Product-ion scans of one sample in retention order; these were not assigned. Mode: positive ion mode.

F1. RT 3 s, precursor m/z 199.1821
peak_mz	Rel. Int.
128.9507	100.0
176.9816	95.9
146.9613	70.4
158.9607	37.2
135.9454	31.8
88.9683	23.7
153.9559	22.1
125.0025	21.6
194.9913	20.7
74.0966	19.5

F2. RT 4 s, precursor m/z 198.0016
peak_mz	Rel. Int.
174.9850	100.0
128.9508	66.9
146.9614	47.0
125.0026	39.5
198.0010	36.6
148.9770	35.5
176.9824	34.9
74.0966	32.5
135.9455	25.3
158.9610	24.6

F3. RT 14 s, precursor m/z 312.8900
peak_mz	Rel. Int.
90.9766	100.0
248.9008	32.5
84.9597	17.6
266.9116	16.7
192.9134	12.9
220.9090	12.2
210.9245	10.6
288.9324	8.2
177.0628	7.4
174.9017	7.2

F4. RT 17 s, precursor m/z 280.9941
peak_mz	Rel. Int.
258.9021	100.0
84.9597	97.8
186.9715	74.0
174.9687	72.1
234.9556	67.1
202.9116	55.6
230.9057	55.3
248.9668	52.0
257.9715	34.4
253.0035	32.1

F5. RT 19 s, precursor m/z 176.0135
peak_mz	Rel. Int.
125.0026	100.0
106.9919	42.7
128.9508	40.8
146.9614	31.2
158.0028	25.7
97.0076	22.0
135.9454	15.5
131.9743	13.8
176.0134	12.6
113.9637	11.9

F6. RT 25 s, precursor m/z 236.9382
peak_mz	Rel. Int.
213.9226	100.0
185.9975	74.1
214.0069	28.8
55.9348	28.6
183.9122	27.3
201.9228	24.7
203.9383	15.3
187.9960	13.8
104.0495	13.6
231.9366	13.5

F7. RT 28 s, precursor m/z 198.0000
peak_mz	Rel. Int.
174.9849	100.0
128.9507	70.0
148.9770	59.1
125.0025	59.0
146.9613	50.5
74.0966	43.1
198.0010	36.0
176.9828	33.4
158.0026	31.3
158.9633	29.8

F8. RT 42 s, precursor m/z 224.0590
peak_mz	Rel. Int.
186.0901	100.0
184.9694	85.8
113.9637	76.7
159.9690	72.1
224.0591	70.1
141.9587	64.1
155.9746	41.1
200.9756	34.0
185.0822	33.1
187.0933	29.5

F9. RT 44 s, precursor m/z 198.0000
peak_mz	Rel. Int.
174.9850	100.0
128.9508	78.1
146.9613	58.2
125.0025	57.7
148.9770	50.1
74.0966	47.1
198.0010	38.9
176.9823	38.4
158.0027	34.9
158.9610	30.4

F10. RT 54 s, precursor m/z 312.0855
peak_mz	Rel. Int.
248.9000	100.0
312.0862	80.7
266.9104	63.2
192.9110	45.1
84.9598	32.7
254.0436	28.5
220.9092	25.6
288.9325	25.4
210.0581	21.9
238.9185	21.0

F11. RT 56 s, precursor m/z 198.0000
peak_mz	Rel. Int.
174.9849	100.0
128.9507	70.8
125.0025	56.2
146.9613	54.6
148.9770	45.8
74.0966	40.8
176.9820	37.3
198.0009	34.5
158.0027	29.1
158.9610	27.7

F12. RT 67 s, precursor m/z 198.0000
peak_mz	Rel. Int.
174.9849	100.0
128.9507	77.1
125.0026	63.9
146.9613	57.1
74.0966	45.9
176.9822	42.2
148.9770	41.3
198.0010	37.0
158.0027	36.5
158.9610	31.8

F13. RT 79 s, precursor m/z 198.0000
peak_mz	Rel. Int.
174.9850	100.0
128.9508	79.7
125.0026	67.1
148.9770	64.7
146.9614	60.5
74.0966	49.0
176.9829	41.8
198.0011	38.8
158.0027	37.8
158.9632	30.9

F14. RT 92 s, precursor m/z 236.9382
peak_mz	Rel. Int.
213.9226	100.0
185.9975	55.0
183.9123	26.1
55.9349	25.1
214.0070	24.9
201.9227	24.7
231.9327	16.1
203.9387	15.3
104.0494	12.1
214.9261	10.9

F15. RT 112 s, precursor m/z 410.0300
peak_mz	Rel. Int.
305.0443	100.0
369.0074	86.1
371.0053	45.6
307.0432	41.3
370.0106	22.5
306.0468	17.5
203.0115	15.1
387.0230	8.5
264.0220	8.5
278.0366	4.1

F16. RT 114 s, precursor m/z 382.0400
peak_mz	Rel. Int.
359.0227	100.0
295.0602	86.8
277.0498	68.9
341.0121	65.5
214.1210	43.6
361.0211	37.7
297.0584	30.8
343.0102	26.0
279.0480	24.2
360.0253	21.7

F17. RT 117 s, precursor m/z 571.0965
peak_mz	Rel. Int.
301.0718	100.0
293.0126	17.3
302.0746	16.3
301.0393	4.4
146.0687	3.7
303.0742	3.6
226.0253	2.3
294.0146	2.1

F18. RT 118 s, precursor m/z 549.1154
peak_mz	Rel. Int.
279.0901	100.0
204.0436	42.8
124.0869	17.7
280.0929	16.3
156.0112	16.1
108.0443	6.4
281.0860	3.4
205.0471	3.3

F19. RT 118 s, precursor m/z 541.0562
peak_mz	Rel. Int.
156.0112	100.0
271.0310	58.3
108.0443	15.3
272.0333	8.4
157.0146	6.9
92.0493	6.1
273.0265	4.1
116.0276	3.4
158.0065	3.3

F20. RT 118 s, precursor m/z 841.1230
peak_mz	Rel. Int.
301.0719	100.0
293.0128	33.8
302.0744	14.0
294.0155	4.5
301.0397	4.3
303.0749	2.4
146.0690	2.3

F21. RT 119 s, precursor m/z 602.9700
peak_mz	Rel. Int.
350.9639	100.0
332.9530	70.7
106.0525	62.8
203.9542	50.2
107.0607	38.8
287.0011	35.9
352.9611	35.0
334.9507	24.2
289.0049	18.1
268.9952	16.2

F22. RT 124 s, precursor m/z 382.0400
peak_mz	Rel. Int.
359.0232	100.0
295.0657	65.6
277.0499	64.4
341.0117	60.3
214.1208	47.9
361.0276	31.5
297.0642	29.6
343.0164	22.7
159.0674	21.2
360.0333	21.1

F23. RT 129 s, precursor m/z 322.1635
peak_mz	Rel. Int.
206.1175	100.0
207.1209	19.1
84.9605	11.0
191.0958	8.6
58.0658	4.5
258.8936	4.2
276.9051	3.8
149.0261	3.0
138.0463	2.9
204.0451	2.7

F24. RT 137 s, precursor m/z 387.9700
peak_mz	Rel. Int.
107.0603	100.0
364.9526	47.7
300.9901	37.9
346.9418	34.6
366.9503	29.5
302.9878	22.8
348.9395	21.8
282.9797	10.9
365.9555	7.1
301.9926	6.9

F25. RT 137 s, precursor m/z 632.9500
peak_mz	Rel. Int.
107.0603	100.0
366.9502	65.0
348.9399	46.5
302.9879	43.5
364.9530	27.1
106.0525	26.4
300.9900	23.0
346.9417	15.8
284.9774	11.1
368.9482	7.7

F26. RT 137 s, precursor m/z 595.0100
peak_mz	Rel. Int.
308.9983	100.0
310.0007	24.1
307.0015	22.3
308.0049	14.7
310.9946	13.8
308.9649	5.1
106.0533	2.6
91.0579	2.6

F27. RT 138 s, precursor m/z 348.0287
peak_mz	Rel. Int.
307.0014	100.0
308.9979	30.8
308.0039	12.3
306.9696	5.6
221.0434	2.0

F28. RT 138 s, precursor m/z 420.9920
peak_mz	Rel. Int.
108.0443	100.0
374.9610	87.4
376.9580	33.1
130.0652	31.7
356.9570	24.7
397.9849	24.6
358.9956	23.5
379.9735	23.0
375.9659	13.3
106.0533	9.0

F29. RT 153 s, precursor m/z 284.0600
peak_mz	Rel. Int.
156.0112	100.0
261.0413	42.5
108.0443	25.1
238.0882	7.7
262.0454	6.2
164.9851	4.4
92.0502	3.9
157.0162	3.8
84.9603	3.8
243.0330	2.9

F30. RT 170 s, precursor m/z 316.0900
peak_mz	Rel. Int.
293.0731	100.0
295.0708	48.7
316.0891	21.2
148.9770	20.6
294.0753	20.3
275.0676	14.9
290.1011	13.5
272.0904	9.3
208.9802	8.6
150.9771	6.5

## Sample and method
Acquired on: Q Exactive
Preparation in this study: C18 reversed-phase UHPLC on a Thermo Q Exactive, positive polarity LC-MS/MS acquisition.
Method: C18 RP-UHPLC, positive mode, Q Exactive
Run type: standard
Data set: ONR HumanStudy
MassIVE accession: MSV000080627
